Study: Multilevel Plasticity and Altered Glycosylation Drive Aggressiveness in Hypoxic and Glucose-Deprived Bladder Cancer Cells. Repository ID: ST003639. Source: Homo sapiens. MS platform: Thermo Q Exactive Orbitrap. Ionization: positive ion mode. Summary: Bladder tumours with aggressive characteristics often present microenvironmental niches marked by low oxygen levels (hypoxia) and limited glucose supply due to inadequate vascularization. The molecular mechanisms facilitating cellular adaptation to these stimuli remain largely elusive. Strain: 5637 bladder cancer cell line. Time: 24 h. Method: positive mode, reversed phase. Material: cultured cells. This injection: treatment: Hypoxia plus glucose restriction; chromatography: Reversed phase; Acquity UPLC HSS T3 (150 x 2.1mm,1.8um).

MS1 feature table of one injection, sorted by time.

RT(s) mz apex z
953 90.0090 5.6e5 -
955 246.9354 8.7e5 -
955 299.9125 3.8e5 -
956 89.5074 8.2e6 -
956 111.9848 1.0e6 -
956 214.0399 6.8e5 -
956 147.9705 3.9e5 -
957 169.9773 4.4e6 1
957 199.9878 9.0e5 -
957 149.9561 5.9e5 -
957 113.9960 3.6e5 -
958 171.9929 1.5e7 1
958 195.9246 7.5e5 -
958 99.0142 6.7e5 -
959 275.8887 1.4e6 -
959 169.9976 9.9e5 -
963 131.9699 6.7e5 -
966 128.9509 9.2e6 -
966 148.9770 8.9e6 -
967 141.9587 1.2e7 -
973 136.0247 5.2e5 -
973 113.9664 4.9e5 -
987 163.0389 6.7e6 -
996 102.0135 5.1e6 -
1017 148.9770 5.6e6 -
1035 99.0142 4.1e5 -
1052 148.9770 4.9e6 -
1059 148.9771 4.7e6 -
1061 99.0142 3.6e5 -
